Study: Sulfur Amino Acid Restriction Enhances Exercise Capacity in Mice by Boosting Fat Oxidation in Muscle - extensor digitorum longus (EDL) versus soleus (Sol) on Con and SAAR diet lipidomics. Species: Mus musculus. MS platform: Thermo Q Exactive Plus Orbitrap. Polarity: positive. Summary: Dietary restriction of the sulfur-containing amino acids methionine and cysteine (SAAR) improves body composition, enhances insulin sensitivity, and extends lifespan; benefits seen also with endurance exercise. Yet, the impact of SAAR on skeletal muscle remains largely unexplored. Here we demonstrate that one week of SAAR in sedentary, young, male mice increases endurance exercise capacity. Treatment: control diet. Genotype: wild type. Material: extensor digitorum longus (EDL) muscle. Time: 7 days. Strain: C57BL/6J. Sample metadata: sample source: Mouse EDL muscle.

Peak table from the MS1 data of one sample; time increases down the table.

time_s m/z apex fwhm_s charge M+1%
723 955.591 1.1e6 8 1 70
723 882.529 1.1e6 14 1 66
723 363.287 1.1e6 8 - -
723 363.156 9.6e5 10 1 22
723 844.547 8.2e5 10 1 51
723 568.530 8.0e5 14 1 39
723 451.355 7.8e5 10 - -
723 329.243 6.0e5 15 - -
723 487.449 6.0e5 6 - -
723 796.547 6.0e5 8 1 50
723 471.214 5.6e5 11 1 31
723 479.350 5.6e5 11 - -
723 506.361 5.5e5 8 - -
723 467.350 5.5e5 10 - -
723 397.308 5.4e5 10 - -
723 573.486 5.4e5 8 - -
723 477.334 5.3e5 10 - -
723 587.501 5.2e5 10 - -
723 332.292 5.2e5 10 - -
723 467.205 5.2e5 8 - -
723 481.365 5.1e5 11 - -
723 820.548 5.1e5 10 1 52
723 487.376 5.0e5 10 - -
723 451.339 4.7e5 8 - -
723 461.339 4.4e5 10 - -
723 593.943 4.3e5 12 - -
723 437.339 4.2e5 15 - -
723 403.356 4.0e5 34 - -
723 557.490 4.0e5 8 - -
723 453.370 3.9e5 11 - -
723 822.187 3.8e5 10 - -
723 433.329 3.6e5 8 - -
723 645.544 3.6e5 11 - -
723 455.351 3.6e5 12 - -
723 447.323 3.5e5 8 - -
723 467.386 3.5e5 11 - -
723 463.137 3.5e5 8 - -
723 405.334 3.5e5 11 - -
723 677.358 3.3e5 10 - -
723 399.324 3.2e5 12 - -
723 517.256 3.2e5 8 - -
723 465.334 3.2e5 10 - -
723 533.885 3.2e5 11 - -
723 304.261 3.1e5 10 - -
723 507.365 3.1e5 7 - -
723 453.335 3.0e5 11 - -
723 593.906 3.0e5 10 - -
723 379.297 3.0e5 8 - -
723 447.345 2.8e5 10 - -
723 381.167 2.8e5 15 - -
723 547.470 2.8e5 7 - -
723 670.254 2.8e5 6 - -
723 749.597 2.6e5 6 - -
723 416.373 2.6e5 10 - -
723 468.390 2.6e5 18 - -
723 881.515 2.5e5 8 - -
725 463.355 1.9e6 11 1 31
725 842.591 1.3e6 8 1 58
725 359.331 1.3e6 39 - -
725 478.317 1.2e6 18 - -
725 465.370 1.2e6 11 1 37
725 407.313 1.0e6 10 1 26
725 739.575 8.8e5 10 1 48
725 377.302 8.7e5 10 - -
725 439.356 8.3e5 15 1 36
725 355.299 7.5e5 119 1 31
725 433.365 7.2e5 11 - -
725 345.315 6.9e5 81 - -
725 751.632 6.2e5 10 1 46
725 798.564 5.8e5 10 1 55
725 321.240 5.7e5 11 - -
725 435.345 5.5e5 8 - -
725 848.581 5.3e5 11 1 75
725 800.581 5.3e5 10 1 54
725 696.270 4.8e5 6 - -
725 399.347 4.7e5 26 - -
725 605.512 4.5e5 11 - -
725 449.339 4.3e5 10 - -
725 460.363 4.3e5 10 - -
725 521.076 4.2e5 7 - -
725 465.319 4.2e5 7 - -
725 358.308 4.0e5 10 - -
725 433.292 3.9e5 11 - -
725 721.585 3.9e5 11 - -
725 526.317 3.9e5 15 - -
725 293.208 3.6e5 11 - -
725 589.517 3.3e5 11 - -
725 615.532 3.2e5 8 - -
725 739.596 3.2e5 14 1 61
725 559.507 3.0e5 7 - -
725 776.581 3.0e5 12 - -
725 477.356 3.0e5 10 - -
725 447.420 3.0e5 29 - -
725 485.360 3.0e5 10 - -
725 407.331 2.8e5 17 - -
725 377.281 2.8e5 7 - -
725 405.298 2.8e5 14 - -
725 391.228 2.8e5 6 - -
725 469.365 2.8e5 10 - -
725 399.178 2.7e5 150 - -
725 647.571 2.6e5 12 - -
726 824.544 1.6e6 15 1 49
726 585.241 1.5e6 8 1 21
726 418.259 1.4e6 29 1 25
726 499.094 1.3e6 8 1 22
726 752.523 1.3e6 11 1 50
726 697.526 1.1e6 7 - -
726 774.505 1.1e6 8 1 51
726 846.526 1.1e6 8 1 50
726 465.467 9.6e5 11 1 31
726 447.382 8.3e5 12 1 26
726 385.245 8.3e5 8 - -
726 836.542 8.2e5 8 1 53
726 466.259 6.2e5 17 1 40
726 482.493 6.1e5 14 - -
726 590.196 5.7e5 8 - -
726 570.546 4.8e5 12 1 43
726 361.346 4.8e5 44 - -
726 541.387 4.7e5 7 - -
726 678.299 4.6e5 6 - -
726 868.510 4.5e5 7 - -
726 428.373 4.2e5 18 - -
726 557.382 3.9e5 6 - -
726 339.326 3.8e5 25 - -
726 863.556 3.7e5 7 - -
726 691.315 3.7e5 7 - -
726 807.537 3.2e5 29 - -
726 503.480 3.1e5 10 - -
726 870.563 3.0e5 7 - -
726 690.508 3.0e5 8 - -
726 463.340 3.0e5 8 - -
726 479.446 3.0e5 14 - -
726 441.298 3.0e5 11 - -
726 301.216 2.9e5 10 - -
726 489.357 2.9e5 15 - -
726 535.399 2.8e5 7 - -
726 533.493 2.8e5 14 - -
726 386.272 2.6e5 6 - -
726 419.350 2.5e5 15 - -
728 675.544 1.6e6 10 1 41
728 814.560 1.4e6 10 1 50
728 326.342 5.1e5 10 - -
728 405.373 4.4e5 80 - -
728 355.321 4.2e5 10 - -
728 529.459 3.3e5 8 - -
728 425.378 3.2e5 28 - -
728 501.394 3.0e5 10 - -
729 365.302 8.4e5 12 - -
729 830.495 3.8e5 8 1 45
729 479.320 3.5e5 18 - -
729 718.618 3.1e5 33 - -
729 639.439 2.5e5 7 - -
730 449.435 8.8e5 11 1 32
730 367.155 7.9e5 8 - -
730 797.688 4.8e5 13 1 45
730 494.493 4.0e5 13 1 42
730 655.377 2.9e5 11 - -
732 783.673 7.5e5 13 1 53
732 466.462 5.2e5 11 - -
732 623.387 4.7e5 8 - -
732 660.610 4.3e5 8 - -
732 463.488 2.9e5 14 - -
732 540.499 2.8e5 34 - -
733 808.513 1.1e6 13 1 52
733 802.737 8.7e5 20 - -
733 736.730 5.7e5 10 1 42
733 754.740 5.4e5 15 1 52
733 676.304 4.6e5 10 - -
733 724.729 4.3e5 8 1 49
733 710.713 4.2e5 7 1 47
733 907.531 3.4e5 8 - -
733 926.576 2.8e5 7 - -
735 902.576 9.4e5 8 1 46
735 608.465 8.9e5 10 1 33
735 353.305 4.5e5 10 - -
735 496.415 3.3e5 10 - -
736 764.544 1.5e6 7 1 39
736 488.395 1.4e6 10 1 27
736 575.504 9.7e5 8 1 36
736 458.384 4.6e5 13 - -
736 747.518 4.2e5 8 - -
736 486.358 3.9e5 10 - -
736 547.509 3.9e5 18 1 38
736 769.499 3.5e5 10 - -
736 860.745 3.3e5 43 1 63
736 479.393 2.9e5 42 - -
737 730.682 2.0e6 11 1 48
737 700.489 8.7e5 10 1 38
737 758.714 7.8e5 15 1 56
737 806.533 5.4e5 29 - -
737 354.373 4.6e5 10 - -
737 570.473 3.9e5 11 - -
737 327.253 3.8e5 10 - -
737 739.646 2.8e5 11 - -
739 744.698 2.2e6 11 1 55
739 702.649 1.3e6 13 1 50
739 715.646 1.1e6 11 1 49
739 800.523 6.9e5 11 1 48
739 465.377 3.3e5 42 - -
739 816.719 3.2e5 39 1 52
